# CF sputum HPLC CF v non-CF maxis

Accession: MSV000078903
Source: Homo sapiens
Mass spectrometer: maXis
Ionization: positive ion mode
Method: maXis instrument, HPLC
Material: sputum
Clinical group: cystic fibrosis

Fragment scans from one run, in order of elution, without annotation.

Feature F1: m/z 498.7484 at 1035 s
m/z: 424.1974,295.1480,286.1331,272.1333,252.1444,229.1512,217.1332,215.1395,182.0808,165.0542,137.0782,136.0753,120.0811,110.0712
int: 46,36,34,44,21,19,34,23,100,82,21,73,46,36

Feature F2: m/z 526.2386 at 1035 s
m/z: 393.1368,295.1655,243.1387,233.1637,229.1535,205.0935,182.0784,173.1287,143.1145,137.0816,136.0754,132.1023,120.0814,116.0704
int: 16,25,19,21,17,17,20,16,16,22,100,32,52,21

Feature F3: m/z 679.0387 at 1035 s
m/z: 562.2518,511.2138,448.2220,323.1663,264.1397,263.1381,261.1516,245.1876,233.1555,229.1545,221.1192,215.1397,201.1247,120.0790
int: 12,12,10,20,45,100,10,11,10,10,9,9,13,10

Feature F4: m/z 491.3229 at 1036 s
m/z: 486.2596,397.2064,285.1249,284.1234,256.1304,245.0748,243.1302,229.1181,203.1388,201.1239,159.0909,155.0802,132.1038,102.0534
int: 27,18,16,70,15,20,25,22,100,20,15,14,14,21

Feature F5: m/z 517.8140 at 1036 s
m/z: 448.2300,300.1895,277.1195,265.1533,263.1389,219.0991,215.1381,202.0885,201.1231,201.0861,173.1281,129.1017,120.0811,102.0550
int: 18,12,12,12,14,37,14,12,56,59,100,19,57,39

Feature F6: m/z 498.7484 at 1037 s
m/z: 329.1455,295.1523,272.1371,245.1303,217.1336,183.0844,182.0807,165.0544,137.0779,136.0752,132.1025,121.0828,120.0814,110.0701
int: 12,15,24,15,27,17,100,38,13,61,12,15,21,13

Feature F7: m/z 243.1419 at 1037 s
m/z: 197.0687,170.0537,169.0596,168.0571,153.0294,151.0303,143.0609,141.0291,133.0876,132.0806,130.0686,117.0581,116.0612,115.0546
int: 6,34,10,100,14,17,5,5,14,22,5,10,36,29

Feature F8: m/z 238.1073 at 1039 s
m/z: 226.0753,169.0463,168.0389,167.0492,166.0416,152.0254,150.0224,141.0290,139.0316,132.0788,131.0731,130.0648,115.0543,103.0551
int: 12,13,19,49,37,11,13,19,100,64,88,77,15,46

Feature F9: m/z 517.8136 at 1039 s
m/z: 312.1968,300.1880,281.1509,263.1389,243.1308,229.1496,219.0960,201.1230,201.0864,197.1281,174.1316,173.1283,120.0808,102.0551
int: 14,17,13,14,19,17,34,84,73,13,20,100,74,33

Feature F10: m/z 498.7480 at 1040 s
m/z: 424.1863,334.6578,295.1518,286.1334,272.1375,252.1485,217.1325,197.1314,182.0811,166.0880,165.0552,136.0759,120.0816,102.0549
int: 14,13,18,17,14,14,33,13,100,13,50,57,27,18

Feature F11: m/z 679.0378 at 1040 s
m/z: 677.3246,676.3262,562.2576,492.2030,415.2116,414.1964,323.1677,264.1384,263.1391,262.1681,233.1651,229.1583,201.1250,185.1267
int: 17,21,10,13,13,30,11,35,100,9,9,9,9,12

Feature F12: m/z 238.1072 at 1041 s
m/z: 195.0363,169.0453,168.0404,167.0484,166.0425,141.0256,140.0343,139.0316,132.0803,131.0729,130.0639,104.0578,103.0546,93.1081
int: 8,27,22,35,20,20,8,65,40,100,47,12,49,9

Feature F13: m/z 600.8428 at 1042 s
m/z: 569.3128,536.2869,473.2564,472.2563,444.2620,382.2093,359.1705,325.1875,297.1898,287.1774,286.1766,212.0988,166.0858,116.0706
int: 13,11,16,46,18,21,16,25,16,12,46,12,11,100

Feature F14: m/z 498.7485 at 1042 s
m/z: 424.1938,329.1513,286.1752,243.1301,217.1331,207.1169,201.1212,183.0816,182.0810,166.0566,165.0552,136.0750,132.1039,120.0804
int: 18,20,18,17,29,17,21,25,100,18,52,58,24,22

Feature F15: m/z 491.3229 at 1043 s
m/z: 403.2386,372.1680,358.1582,284.1235,268.1682,263.1397,243.1333,240.1720,229.1191,225.0978,203.1397,201.1244,155.0808,102.0561
int: 18,19,17,18,27,27,24,30,25,100,82,48,66,17

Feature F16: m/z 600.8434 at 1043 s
m/z: 535.2862,472.2543,444.2613,438.2370,431.2355,382.2101,341.1819,325.1854,323.1723,297.1930,287.1782,286.1750,226.1171,116.0705
int: 13,46,22,13,13,11,19,26,16,27,14,58,14,100

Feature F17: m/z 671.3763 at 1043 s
m/z: 671.3718,586.3008,585.2984,458.2351,444.2539,443.2516,326.6720,323.1722,264.1425,263.1391,229.1557,227.1047,212.1409,166.0859
int: 5,5,5,4,6,13,4,4,24,100,5,5,7,5

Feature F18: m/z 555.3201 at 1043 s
m/z: 527.3469,342.0854,280.1707,243.1341,230.0773,215.1382,204.1401,203.1388,171.1101,159.0892,136.0750,129.1017,120.0793,113.0685
int: 22,19,17,22,22,65,30,100,27,31,32,25,19,18

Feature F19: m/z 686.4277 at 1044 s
m/z: 522.2870,485.2368,458.2318,441.2178,402.2400,401.2383,373.2360,313.1609,302.1741,287.1781,286.1763,284.1565,229.1550,211.1448
int: 5,5,8,5,5,29,8,5,17,16,100,8,11,9

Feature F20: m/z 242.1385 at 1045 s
m/z: 171.0591,170.0540,169.0602,168.0573,153.0312,151.0301,149.0164,143.0629,134.0735,133.0887,132.0797,117.0608,116.0623,115.0539
int: 4,23,8,100,15,26,4,8,4,16,9,12,42,41

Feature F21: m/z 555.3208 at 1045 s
m/z: 326.6937,253.1201,247.1418,243.1360,228.1385,215.1390,212.1032,204.1427,203.1385,156.0800,147.1148,137.0791,136.0741,120.0808
int: 20,16,15,21,15,58,14,17,100,16,16,16,26,21

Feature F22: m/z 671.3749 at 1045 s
m/z: 585.3203,554.2833,504.2297,458.2481,443.2542,358.1581,323.1693,279.1319,265.1401,264.1396,263.1394,229.1579,215.1353,201.1263
int: 8,8,6,10,14,8,9,6,5,15,100,7,6,6

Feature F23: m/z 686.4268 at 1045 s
m/z: 588.3081,440.2113,401.2383,345.1449,327.1283,302.1705,287.1768,286.1755,284.1602,244.0948,229.1537,215.1368,211.1446,197.1287
int: 13,11,21,18,11,50,28,100,42,10,19,12,22,10

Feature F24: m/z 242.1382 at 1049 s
m/z: 170.0538,169.0597,168.0578,153.0308,151.0311,133.0889,133.0661,132.0822,131.0727,127.0310,125.0142,117.0622,116.0620,115.0542
int: 31,14,100,14,26,11,4,14,4,6,4,7,51,51

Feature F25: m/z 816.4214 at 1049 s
m/z: 632.3102,614.2906,571.2720,429.7098,429.2127,415.2579,390.1754,389.1775,374.2094,372.1910,245.1339,244.1285,203.1083,147.0742
int: 5,11,4,4,10,10,4,15,5,7,20,100,5,8

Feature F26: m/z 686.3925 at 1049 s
m/z: 458.2255,440.2150,346.1408,345.1408,342.2379,328.1326,327.1304,318.1801,286.1766,244.0918,233.1641,230.1581,229.1554,120.0796
int: 22,60,21,72,16,16,79,18,20,56,19,19,100,20

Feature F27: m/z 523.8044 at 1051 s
m/z: 420.2162,318.1776,295.1573,279.1696,245.1363,245.0762,239.1014,233.1659,227.0821,226.1193,172.1151,136.0760,120.0810,116.0702
int: 16,19,16,19,16,21,23,15,14,20,14,15,100,58

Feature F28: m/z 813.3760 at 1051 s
m/z: 666.2858,571.2673,502.2841,416.2534,415.2532,389.1837,372.1873,354.1771,278.1512,245.1310,244.1289,231.1698,147.0781,136.0763
int: 5,13,9,5,14,12,6,5,7,9,100,7,5,8

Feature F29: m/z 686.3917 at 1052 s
m/z: 441.2160,440.2133,346.1418,345.1401,342.2410,328.1293,327.1296,318.1815,244.0926,230.1547,229.1547,217.0816,215.1381,133.0577
int: 17,51,10,74,11,12,85,13,51,16,100,9,10,10

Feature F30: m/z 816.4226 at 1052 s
m/z: 614.2949,572.2739,571.2627,502.2911,429.7015,429.2038,415.2501,389.1877,374.2061,372.1927,355.1514,245.1313,244.1288,226.1187
int: 10,8,6,11,6,7,12,12,7,7,6,14,100,9
